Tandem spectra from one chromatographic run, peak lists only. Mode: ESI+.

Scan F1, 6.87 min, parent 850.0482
BIG PEAKS, >50%: 808.004. SMALL PEAKS, <15%: 185.951; 319.931; 366.139; 429.952; 543.960; 675.989; 807.878; 809.010; 850.052.

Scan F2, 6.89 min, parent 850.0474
BIG PEAKS, >50%: 808.009. MID-SIZE PEAKS, 15-50%: 228.911; 248.913; 675.975; 809.008. SMALL PEAKS, <15%: 129.989; 232.920; 319.941; 325.949; 531.323.

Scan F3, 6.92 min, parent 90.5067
BIG PEAKS, >50%: 88.005. MID-SIZE PEAKS, 15-50%: 85.524. SMALL PEAKS, <15%: 77.997; 79.499.

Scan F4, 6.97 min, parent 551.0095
BIG PEAKS, >50%: 115.963; 263.047; 432.243; 471.984; 488.296; 527.996; 536.992. MID-SIZE PEAKS, 15-50%: 247.938; 433.256; 509.278.

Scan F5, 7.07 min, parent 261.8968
BIG PEAKS, >50%: 107.054; 115.964; 123.121; 156.979; 187.987; 210.887; 217.986; 229.900; 245.124; 261.899.

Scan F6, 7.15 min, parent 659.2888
BIG PEAKS, >50%: 659.287. SMALL PEAKS, <15%: 82.942; 118.086; 133.005; 155.006; 237.154; 246.800; 286.867; 552.602; 615.433.

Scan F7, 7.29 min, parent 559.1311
BIG PEAKS, >50%: 559.133. SMALL PEAKS, <15%: 76.934; 117.963; 177.112; 223.075; 225.043; 226.041; 227.039; 260.854; 357.079.

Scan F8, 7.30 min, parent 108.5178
BIG PEAKS, >50%: 85.008; 89.001; 96.009; 98.013; 106.016; 107.011. MID-SIZE PEAKS, 15-50%: 82.996; 88.005; 97.008.

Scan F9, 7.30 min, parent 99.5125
BIG PEAKS, >50%: 97.009. MID-SIZE PEAKS, 15-50%: 88.004; 98.007. SMALL PEAKS, <15%: 78.001; 78.998; 89.002; 92.949.

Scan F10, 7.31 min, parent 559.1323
BIG PEAKS, >50%: 559.130. SMALL PEAKS, <15%: 248.920; 299.082; 301.065; 355.071; 356.071; 357.066; 373.097; 374.105; 375.080.

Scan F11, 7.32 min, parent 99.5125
BIG PEAKS, >50%: 97.011. MID-SIZE PEAKS, 15-50%: 79.000; 83.996; 88.004; 93.002; 98.006. SMALL PEAKS, <15%: 83.049; 89.004; 96.983; 97.958.

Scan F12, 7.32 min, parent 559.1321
BIG PEAKS, >50%: 559.135. SMALL PEAKS, <15%: 127.976; 137.098; 152.980; 177.125; 263.041; 356.079; 357.078; 373.101; 547.028.

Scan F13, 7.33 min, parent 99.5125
BIG PEAKS, >50%: 97.010. MID-SIZE PEAKS, 15-50%: 78.999; 88.004; 98.007. SMALL PEAKS, <15%: 79.996; 87.005; 89.004; 92.943; 93.000; 96.011.

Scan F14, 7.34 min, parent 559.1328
BIG PEAKS, >50%: 559.128. SMALL PEAKS, <15%: 217.866; 223.072; 223.917; 225.065; 252.769; 284.048; 357.045; 365.062; 535.768.

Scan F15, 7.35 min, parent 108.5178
BIG PEAKS, >50%: 87.008; 97.011; 106.016. MID-SIZE PEAKS, 15-50%: 90.904; 94.011; 96.015; 98.015. SMALL PEAKS, <15%: 88.001; 95.904.

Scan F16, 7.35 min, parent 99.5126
BIG PEAKS, >50%: 88.005; 97.011. MID-SIZE PEAKS, 15-50%: 79.000; 98.007. SMALL PEAKS, <15%: 83.998; 89.003; 93.999.

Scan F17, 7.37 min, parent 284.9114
BIG PEAKS, >50%: 215.889; 246.907; 261.900. MID-SIZE PEAKS, 15-50%: 115.963; 192.874; 212.879; 233.897; 243.886; 263.902; 279.906.

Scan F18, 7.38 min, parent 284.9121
BIG PEAKS, >50%: 115.964; 210.882; 230.875; 233.899; 243.889; 247.242; 261.896; 279.908. MID-SIZE PEAKS, 15-50%: 238.877; 263.891.

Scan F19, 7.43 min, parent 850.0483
BIG PEAKS, >50%: 808.002. MID-SIZE PEAKS, 15-50%: 809.000. SMALL PEAKS, <15%: 243.944; 245.938; 264.936; 431.949; 543.960; 563.974; 807.831; 850.046.

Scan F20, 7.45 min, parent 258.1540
BIG PEAKS, >50%: 233.903. MID-SIZE PEAKS, 15-50%: 95.017; 115.963; 116.971; 130.999; 177.964; 203.865; 208.138; 210.886; 251.915.

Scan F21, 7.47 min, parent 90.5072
BIG PEAKS, >50%: 88.006. MID-SIZE PEAKS, 15-50%: 79.499; 89.002. SMALL PEAKS, <15%: 80.358; 88.468.

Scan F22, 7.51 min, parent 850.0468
BIG PEAKS, >50%: 807.999. MID-SIZE PEAKS, 15-50%: 675.980; 809.003. SMALL PEAKS, <15%: 212.916; 245.936; 339.938; 359.938; 675.934; 695.972; 850.043.

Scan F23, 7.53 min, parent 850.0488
BIG PEAKS, >50%: 808.001. MID-SIZE PEAKS, 15-50%: 809.002; 850.051. SMALL PEAKS, <15%: 153.985; 223.932; 245.936; 246.923; 431.943; 675.986; 807.912.

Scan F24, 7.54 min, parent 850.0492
BIG PEAKS, >50%: 808.002. MID-SIZE PEAKS, 15-50%: 809.000. SMALL PEAKS, <15%: 227.927; 460.996; 471.962; 655.986; 675.985; 807.898; 810.008; 850.049.

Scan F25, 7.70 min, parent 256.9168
BIG PEAKS, >50%: 233.899. MID-SIZE PEAKS, 15-50%: 99.083; 114.106; 115.962; 116.972; 137.966; 139.987; 175.011; 215.891; 251.905.

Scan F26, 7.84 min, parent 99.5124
BIG PEAKS, >50%: 97.010. MID-SIZE PEAKS, 15-50%: 88.004. SMALL PEAKS, <15%: 89.006; 92.948; 93.121; 94.001; 98.006.

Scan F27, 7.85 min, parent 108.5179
BIG PEAKS, >50%: 97.010. MID-SIZE PEAKS, 15-50%: 89.000; 93.012; 98.009. SMALL PEAKS, <15%: 82.065; 83.931; 87.005; 92.949; 98.995; 106.012.

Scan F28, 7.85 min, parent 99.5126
BIG PEAKS, >50%: 88.005; 97.010. MID-SIZE PEAKS, 15-50%: 89.001; 98.009. SMALL PEAKS, <15%: 79.996; 82.068; 83.996; 84.944.

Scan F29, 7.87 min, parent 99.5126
BIG PEAKS, >50%: 88.005; 97.010. MID-SIZE PEAKS, 15-50%: 89.002; 98.006. SMALL PEAKS, <15%: 76.933; 79.000; 79.996; 89.995.

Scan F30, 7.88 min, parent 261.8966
BIG PEAKS, >50%: 233.905; 251.913; 256.891; 261.895. MID-SIZE PEAKS, 15-50%: 116.971; 220.870; 228.895; 235.897; 238.881; 243.885.

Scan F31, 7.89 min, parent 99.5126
BIG PEAKS, >50%: 88.005; 97.010. MID-SIZE PEAKS, 15-50%: 89.001; 98.007. SMALL PEAKS, <15%: 78.998; 79.997; 83.999; 84.944; 93.005.

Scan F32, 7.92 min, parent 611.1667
BIG PEAKS, >50%: 223.066; 225.044; 285.010; 299.061; 355.070; 371.103; 609.363. MID-SIZE PEAKS, 15-50%: 151.025; 209.010; 356.066.

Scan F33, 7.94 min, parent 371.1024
BIG PEAKS, >50%: 91.059; 285.014; 331.306; 355.075. MID-SIZE PEAKS, 15-50%: 113.082; 119.052; 268.986; 283.032; 299.054; 303.019.

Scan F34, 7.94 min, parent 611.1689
BIG PEAKS, >50%: 355.071; 609.358. MID-SIZE PEAKS, 15-50%: 207.035; 223.065; 225.044; 267.001; 285.009; 356.070; 359.031; 371.102.

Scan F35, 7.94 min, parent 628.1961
BIG PEAKS, >50%: 207.034; 225.044; 285.010; 299.064; 355.074; 371.105. MID-SIZE PEAKS, 15-50%: 223.064; 356.074; 357.071; 372.107.

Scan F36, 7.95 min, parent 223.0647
BIG PEAKS, >50%: 178.964; 207.032; 209.017. MID-SIZE PEAKS, 15-50%: 111.123; 114.949; 130.977; 142.967; 155.983; 182.960; 200.969.

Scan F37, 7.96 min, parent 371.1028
BIG PEAKS, >50%: 95.016; 331.307. MID-SIZE PEAKS, 15-50%: 77.006; 119.052; 149.100; 250.966; 267.000; 285.015; 313.283; 355.072.

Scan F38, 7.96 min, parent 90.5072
BIG PEAKS, >50%: 79.001; 88.003. MID-SIZE PEAKS, 15-50%: 79.536.

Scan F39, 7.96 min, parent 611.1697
BIG PEAKS, >50%: 355.071; 609.363. MID-SIZE PEAKS, 15-50%: 223.066; 225.043; 267.003; 285.016; 299.062; 356.071; 371.106; 372.095.

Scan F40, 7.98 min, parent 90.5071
BIG PEAKS, >50%: 78.999; 88.005; 89.004. MID-SIZE PEAKS, 15-50%: 77.934; 79.996; 87.008.

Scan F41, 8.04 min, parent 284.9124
BIG PEAKS, >50%: 115.964; 243.881; 261.894; 263.895; 279.909. MID-SIZE PEAKS, 15-50%: 116.972; 215.888; 228.896; 233.897; 262.894.

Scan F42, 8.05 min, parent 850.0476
BIG PEAKS, >50%: 808.001. SMALL PEAKS, <15%: 228.913; 245.939; 246.920; 357.956; 543.961; 563.970; 675.980; 809.013; 810.002.

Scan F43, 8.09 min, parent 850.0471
BIG PEAKS, >50%: 808.004. MID-SIZE PEAKS, 15-50%: 809.005. SMALL PEAKS, <15%: 227.923; 228.909; 243.941; 245.939; 431.951; 452.934; 563.964; 675.983.

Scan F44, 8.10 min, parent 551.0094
BIG PEAKS, >50%: 115.964. MID-SIZE PEAKS, 15-50%: 95.012; 117.958; 175.993; 265.254; 415.987; 472.995; 481.006; 527.991; 537.007.

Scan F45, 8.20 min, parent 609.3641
BIG PEAKS, >50%: 609.361. MID-SIZE PEAKS, 15-50%: 121.032. SMALL PEAKS, <15%: 133.979; 233.107; 282.125; 287.093; 356.069; 359.198; 445.225; 607.550.

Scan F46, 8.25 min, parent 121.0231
BIG PEAKS, >50%: 83.061; 98.007; 106.015. MID-SIZE PEAKS, 15-50%: 76.932; 94.075; 114.979; 115.968; 117.957; 118.972.

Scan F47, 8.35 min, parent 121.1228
BIG PEAKS, >50%: 106.013. MID-SIZE PEAKS, 15-50%: 78.931; 79.077; 88.004; 97.013; 103.955; 105.064; 111.021; 115.962. SMALL PEAKS, <15%: 118.959.

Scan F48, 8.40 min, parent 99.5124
BIG PEAKS, >50%: 97.010. MID-SIZE PEAKS, 15-50%: 79.000; 88.004; 98.005. SMALL PEAKS, <15%: 84.993; 88.023; 89.002.

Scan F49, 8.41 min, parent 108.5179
BIG PEAKS, >50%: 88.000; 97.013; 101.012; 106.016. MID-SIZE PEAKS, 15-50%: 79.001; 79.054; 81.069; 107.014.

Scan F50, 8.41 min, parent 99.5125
BIG PEAKS, >50%: 88.004; 97.010; 98.007. MID-SIZE PEAKS, 15-50%: 78.999; 89.003. SMALL PEAKS, <15%: 77.941; 96.133.

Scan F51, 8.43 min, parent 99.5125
BIG PEAKS, >50%: 88.005; 97.011. MID-SIZE PEAKS, 15-50%: 89.002; 98.006. SMALL PEAKS, <15%: 78.999.

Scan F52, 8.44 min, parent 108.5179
BIG PEAKS, >50%: 97.011; 107.011. MID-SIZE PEAKS, 15-50%: 98.006; 101.009. SMALL PEAKS, <15%: 78.998.

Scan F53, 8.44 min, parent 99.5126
BIG PEAKS, >50%: 97.010. MID-SIZE PEAKS, 15-50%: 88.004; 98.007. SMALL PEAKS, <15%: 79.000; 80.008; 89.001; 97.857.

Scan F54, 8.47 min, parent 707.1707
BIG PEAKS, >50%: 707.169. SMALL PEAKS, <15%: 109.104; 154.042; 217.081; 227.033; 281.054; 299.077; 430.972; 432.093; 616.203.

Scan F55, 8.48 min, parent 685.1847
BIG PEAKS, >50%: 266.997; 355.071; 429.093. MID-SIZE PEAKS, 15-50%: 91.059; 223.064; 225.044; 285.010; 324.983; 371.101; 372.108.

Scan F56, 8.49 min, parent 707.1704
BIG PEAKS, >50%: 707.172. MID-SIZE PEAKS, 15-50%: 225.046; 285.011. SMALL PEAKS, <15%: 190.904; 267.999; 287.006; 299.068; 355.072; 357.075; 373.106.

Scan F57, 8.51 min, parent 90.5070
BIG PEAKS, >50%: 79.497. MID-SIZE PEAKS, 15-50%: 78.998.

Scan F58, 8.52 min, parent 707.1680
BIG PEAKS, >50%: 707.172. MID-SIZE PEAKS, 15-50%: 373.090. SMALL PEAKS, <15%: 108.089; 163.114; 225.042; 281.053; 299.063; 356.066; 372.095; 579.983.

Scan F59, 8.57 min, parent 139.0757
BIG PEAKS, >50%: 116.973; 139.077. MID-SIZE PEAKS, 15-50%: 98.961; 115.964; 123.084; 126.969. SMALL PEAKS, <15%: 81.032; 97.009; 98.000; 118.969.

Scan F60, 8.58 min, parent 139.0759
BIG PEAKS, >50%: 139.077. MID-SIZE PEAKS, 15-50%: 116.969. SMALL PEAKS, <15%: 105.063; 111.054; 115.966; 118.968; 119.953.

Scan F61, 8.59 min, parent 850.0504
BIG PEAKS, >50%: 808.001. SMALL PEAKS, <15%: 227.928; 235.986; 246.921; 319.933; 431.949; 655.976; 675.981; 809.005; 850.058.

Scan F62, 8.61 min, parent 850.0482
BIG PEAKS, >50%: 808.000. MID-SIZE PEAKS, 15-50%: 809.009. SMALL PEAKS, <15%: 227.924; 228.913; 245.937; 246.919; 247.933; 563.967; 675.979; 850.038.

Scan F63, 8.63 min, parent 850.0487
BIG PEAKS, >50%: 808.004. MID-SIZE PEAKS, 15-50%: 245.936; 809.001. SMALL PEAKS, <15%: 246.919; 299.930; 319.937; 543.971; 563.947; 675.984; 850.043.

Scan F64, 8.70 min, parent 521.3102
BIG PEAKS, >50%: 521.309. SMALL PEAKS, <15%: 90.977; 137.007; 169.952; 179.178; 182.930; 191.905; 330.678; 375.886; 418.042.

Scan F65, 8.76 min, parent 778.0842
BIG PEAKS, >50%: 693.988. MID-SIZE PEAKS, 15-50%: 99.077; 122.994; 225.934; 236.966; 246.921; 339.290; 694.989; 736.032. SMALL PEAKS, <15%: 621.478.

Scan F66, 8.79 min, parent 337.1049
BIG PEAKS, >50%: 337.108. SMALL PEAKS, <15%: 97.062; 97.100; 147.010; 183.102; 208.975; 209.083; 212.066; 275.275; 326.762.

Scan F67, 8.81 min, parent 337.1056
BIG PEAKS, >50%: 337.109. SMALL PEAKS, <15%: 99.046; 156.132; 173.102; 182.918; 219.100; 220.117; 261.051; 262.152; 325.246.

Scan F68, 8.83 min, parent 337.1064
BIG PEAKS, >50%: 337.102. MID-SIZE PEAKS, 15-50%: 83.084; 87.062; 95.082; 99.044; 111.878; 198.117; 294.889; 319.190; 321.314.

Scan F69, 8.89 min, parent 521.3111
BIG PEAKS, >50%: 521.316. MID-SIZE PEAKS, 15-50%: 190.904. SMALL PEAKS, <15%: 83.081; 223.065; 225.053; 237.139; 333.149; 400.031; 421.229; 519.304.

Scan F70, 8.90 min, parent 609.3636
BIG PEAKS, >50%: 609.361. SMALL PEAKS, <15%: 187.102; 242.942; 279.077; 311.291; 312.304; 331.136; 349.316; 438.886; 558.821.

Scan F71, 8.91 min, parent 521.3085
BIG PEAKS, >50%: 521.315. MID-SIZE PEAKS, 15-50%: 299.065; 417.068. SMALL PEAKS, <15%: 109.100; 150.987; 185.885; 209.011; 227.019; 326.970; 505.350.

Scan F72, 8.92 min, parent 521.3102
BIG PEAKS, >50%: 521.308. SMALL PEAKS, <15%: 88.054; 123.043; 147.069; 149.045; 220.008; 223.066; 299.056; 300.070; 409.181.

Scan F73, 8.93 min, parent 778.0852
BIG PEAKS, >50%: 693.992. MID-SIZE PEAKS, 15-50%: 115.075; 117.090; 175.136; 695.000; 736.036. SMALL PEAKS, <15%: 223.059; 355.074; 438.282; 561.968.

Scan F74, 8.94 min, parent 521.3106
BIG PEAKS, >50%: 521.307. MID-SIZE PEAKS, 15-50%: 190.900. SMALL PEAKS, <15%: 207.037; 209.005; 225.101; 262.885; 299.064; 300.062; 344.966; 504.310.

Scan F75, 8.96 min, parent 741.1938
BIG PEAKS, >50%: 149.045; 299.065. MID-SIZE PEAKS, 15-50%: 147.067; 167.058; 225.044; 226.049; 239.092; 300.062; 359.028; 430.099.

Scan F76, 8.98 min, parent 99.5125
BIG PEAKS, >50%: 97.009. MID-SIZE PEAKS, 15-50%: 88.005; 98.006. SMALL PEAKS, <15%: 83.047; 84.948; 89.001; 93.003.

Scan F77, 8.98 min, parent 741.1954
BIG PEAKS, >50%: 299.063. MID-SIZE PEAKS, 15-50%: 149.046; 167.056; 225.042; 239.096; 281.051; 300.066; 359.028; 415.038; 429.092.

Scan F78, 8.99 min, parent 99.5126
BIG PEAKS, >50%: 97.009. MID-SIZE PEAKS, 15-50%: 78.999; 88.005. SMALL PEAKS, <15%: 87.993; 88.999; 98.006.

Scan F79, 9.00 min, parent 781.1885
BIG PEAKS, >50%: 693.987; 781.182. MID-SIZE PEAKS, 15-50%: 207.035; 287.006; 299.055; 300.063; 355.076; 371.102; 372.107; 615.529.

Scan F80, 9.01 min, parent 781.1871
BIG PEAKS, >50%: 693.993; 781.185. MID-SIZE PEAKS, 15-50%: 115.080; 149.045; 207.033; 223.064; 268.005; 299.057; 372.098; 694.989.

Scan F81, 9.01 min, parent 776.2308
BIG PEAKS, >50%: 299.064; 371.103; 693.988. MID-SIZE PEAKS, 15-50%: 223.067; 225.044; 266.998; 297.077; 355.068; 372.104; 445.129.

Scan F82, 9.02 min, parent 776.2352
BIG PEAKS, >50%: 299.064; 355.072; 371.102; 693.990. MID-SIZE PEAKS, 15-50%: 209.012; 225.048; 265.020; 266.999; 285.008; 445.112.

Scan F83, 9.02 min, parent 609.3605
BIG PEAKS, >50%: 609.359. SMALL PEAKS, <15%: 80.949; 105.112; 108.086; 147.119; 149.045; 214.193; 255.015; 311.296; 312.301.

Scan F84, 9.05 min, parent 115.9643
BIG PEAKS, >50%: 115.964. MID-SIZE PEAKS, 15-50%: 92.947; 97.067; 111.032. SMALL PEAKS, <15%: 94.944; 102.942; 112.955.

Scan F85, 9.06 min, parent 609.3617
BIG PEAKS, >50%: 609.362. SMALL PEAKS, <15%: 98.034; 123.084; 170.058; 188.915; 202.043; 247.237; 247.836; 265.107; 311.297.

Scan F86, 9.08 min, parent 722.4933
BIG PEAKS, >50%: 495.270; 663.457; 664.465. MID-SIZE PEAKS, 15-50%: 327.074; 383.143; 439.201; 440.212; 496.272; 551.329; 607.396.

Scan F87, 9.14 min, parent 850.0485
BIG PEAKS, >50%: 808.002. MID-SIZE PEAKS, 15-50%: 245.938; 809.005. SMALL PEAKS, <15%: 175.990; 227.929; 246.920; 299.928; 543.967; 675.983; 850.053.

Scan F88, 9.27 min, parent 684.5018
BIG PEAKS, >50%: 87.046; 108.087; 117.090. MID-SIZE PEAKS, 15-50%: 79.063; 97.065; 99.080; 115.076; 166.132; 175.138; 233.183.

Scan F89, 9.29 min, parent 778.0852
BIG PEAKS, >50%: 693.995. MID-SIZE PEAKS, 15-50%: 117.092; 175.133; 228.930; 561.968; 693.947. SMALL PEAKS, <15%: 108.087; 176.144; 228.910; 736.026.

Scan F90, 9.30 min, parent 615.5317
BIG PEAKS, >50%: 615.533. MID-SIZE PEAKS, 15-50%: 613.507. SMALL PEAKS, <15%: 85.105; 99.043; 107.090; 183.072; 225.053; 230.143; 245.941; 269.973.

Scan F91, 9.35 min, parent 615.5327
BIG PEAKS, >50%: 615.534. SMALL PEAKS, <15%: 83.049; 99.045; 111.080; 223.064; 246.919; 248.922; 274.091; 613.350; 613.534.

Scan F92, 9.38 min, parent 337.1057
BIG PEAKS, >50%: 337.109. SMALL PEAKS, <15%: 83.087; 97.065; 150.066; 193.117; 200.192; 289.064; 296.906; 320.328; 335.285.

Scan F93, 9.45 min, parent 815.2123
BIG PEAKS, >50%: 239.098; 299.064; 355.072. MID-SIZE PEAKS, 15-50%: 147.067; 225.043; 285.017; 300.068; 326.970; 356.069; 415.038.

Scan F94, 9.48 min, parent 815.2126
BIG PEAKS, >50%: 299.063; 355.070. MID-SIZE PEAKS, 15-50%: 221.088; 225.046; 239.095; 281.048; 285.010; 356.073; 357.069; 415.039.

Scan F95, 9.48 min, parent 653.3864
BIG PEAKS, >50%: 653.389. SMALL PEAKS, <15%: 179.109; 183.103; 191.892; 199.092; 315.236; 337.101; 416.125; 559.080; 632.623.

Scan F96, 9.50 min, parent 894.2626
BIG PEAKS, >50%: 225.046; 285.009; 355.070; 357.067. MID-SIZE PEAKS, 15-50%: 167.060; 223.067; 299.060; 300.057; 356.064; 429.089.

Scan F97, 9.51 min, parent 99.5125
BIG PEAKS, >50%: 97.010. MID-SIZE PEAKS, 15-50%: 88.006; 89.002. SMALL PEAKS, <15%: 76.933; 80.974; 82.063; 84.000; 87.984; 96.982; 97.051.

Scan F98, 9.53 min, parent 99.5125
BIG PEAKS, >50%: 97.009. MID-SIZE PEAKS, 15-50%: 88.006; 92.948. SMALL PEAKS, <15%: 80.939.

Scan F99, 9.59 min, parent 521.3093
BIG PEAKS, >50%: 521.311. MID-SIZE PEAKS, 15-50%: 207.038; 223.062; 225.046; 299.062; 300.060. SMALL PEAKS, <15%: 167.052; 191.002; 224.060; 406.198.

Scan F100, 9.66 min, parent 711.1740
BIG PEAKS, >50%: 99.082; 108.086; 115.075; 117.091; 175.135. MID-SIZE PEAKS, 15-50%: 186.127; 233.176; 244.165; 505.331; 707.571.

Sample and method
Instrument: maXis
Run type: blank
Study: CMI - UVA Fecal Metabolomics 10.11.2018
Repository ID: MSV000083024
